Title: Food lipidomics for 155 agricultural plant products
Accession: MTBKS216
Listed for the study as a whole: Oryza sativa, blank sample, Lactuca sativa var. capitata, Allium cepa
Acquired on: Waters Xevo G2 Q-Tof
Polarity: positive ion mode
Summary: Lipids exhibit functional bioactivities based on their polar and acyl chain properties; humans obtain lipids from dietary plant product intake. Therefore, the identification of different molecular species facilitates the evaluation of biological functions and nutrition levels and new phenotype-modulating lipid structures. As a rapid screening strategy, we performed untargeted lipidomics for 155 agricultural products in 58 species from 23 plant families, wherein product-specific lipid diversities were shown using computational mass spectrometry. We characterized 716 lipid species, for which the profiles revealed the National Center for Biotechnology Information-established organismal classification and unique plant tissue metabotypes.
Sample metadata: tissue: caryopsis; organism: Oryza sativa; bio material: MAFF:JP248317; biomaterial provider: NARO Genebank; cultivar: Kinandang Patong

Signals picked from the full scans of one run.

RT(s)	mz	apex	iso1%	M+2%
733	413.265	7.8e2	-	-
733	115.076	6.4e2	-	-
733	427.381	1.9e3	-	-
733	193.147	1.7e3	-	-
734	371.312	9.5e2	-	-
734	449.338	7.4e2	-	-
734	346.275	6.9e2	-	-
734	393.289	6.8e2	-	-
734	428.380	1.0e3	-	-
734	444.403	1.0e3	-	-
734	195.126	1.0e3	-	-
734	197.118	7.5e2	-	-
734	902.814	7.3e2	-	-
734	237.171	6.7e2	-	-
734	213.115	6.2e2	-	-
735	420.320	1.5e3	-	-
735	517.300	1.0e3	-	-
735	188.958	1.2e3	-	-
735	163.134	8.4e2	-	-
735	1069.977	6.9e2	-	-
735	139.044	6.5e2	-	-
735	102.092	9.2e2	-	-
735	229.200	5.9e2	-	-
736	183.102	9.5e2	-	-
736	188.960	1.4e3	-	-
736	371.320	6.7e2	-	-
736	199.176	6.3e2	-	-
736	227.127	8.8e2	-	-
736	244.192	6.3e2	-	-
736	420.316	1.9e3	-	-
736	114.091	1.1e3	-	-
736	477.363	6.5e2	-	-
737	207.162	7.3e2	-	-
737	205.083	6.8e2	-	-
737	399.350	1.1e3	-	-
737	139.040	7.7e2	-	-
737	101.061	6.6e2	-	-
737	874.777	7.2e2	-	-
737	139.050	6.7e2	-	-
737	213.112	6.6e2	-	-
737	207.157	6.5e2	-	-
737	237.170	6.2e2	-	-
738	427.377	2.0e3	-	-
738	1068.984	6.3e2	-	-
738	193.142	1.3e3	-	-
738	371.314	1.0e3	-	-
738	239.137	6.1e2	-	-
739	428.384	7.4e2	-	-
739	141.093	6.7e2	-	-
739	139.049	6.7e2	-	-
739	117.090	8.0e2	-	-
739	420.321	1.5e3	-	-
739	450.344	1.0e3	-	-
739	413.263	7.9e2	-	-
739	280.170	6.5e2	-	-
740	399.344	1.2e3	-	-
740	239.128	6.4e2	-	-
740	449.345	1.0e3	-	-
740	197.117	6.2e2	-	-
741	416.363	7.7e2	-	-
741	171.103	7.6e2	-	-
741	183.105	9.9e2	-	-
741	310.233	7.5e2	-	-
741	157.090	7.1e2	-	-
741	428.372	7.1e2	-	-
742	211.132	1.1e3	-	-
742	399.339	9.8e2	-	-
742	195.123	8.6e2	-	-
742	123.083	6.0e2	-	-
742	255.163	9.7e2	-	-
742	877.816	7.7e2	-	-
743	199.171	6.1e2	-	-
743	338.344	6.1e2	-	-
743	213.144	6.5e2	-	-
744	427.380	1.8e3	-	-
744	477.372	1.1e3	-	-
744	183.101	9.5e2	-	-
744	103.116	9.2e2	-	-
744	213.111	8.1e2	-	-
744	444.405	7.6e2	-	-
744	449.334	7.3e2	-	-
745	115.075	6.8e2	-	-
745	399.347	1.4e3	-	-
745	260.151	1.0e3	-	-
745	428.381	7.2e2	-	-
745	338.340	9.1e2	-	-
746	111.092	6.0e2	-	-
746	227.129	1.1e3	-	-
746	441.297	6.2e2	-	-
746	171.151	1.5e3	-	-
746	169.087	1.0e3	-	-
746	199.175	6.0e2	-	-
747	151.098	1.3e3	-	-
747	157.088	7.6e2	-	-
747	190.958	1.6e3	-	-
747	327.069	6.8e2	-	-
747	195.141	5.9e2	-	-
747	193.144	9.3e2	-	-
748	420.319	1.5e3	-	-
748	413.264	1.2e3	-	-
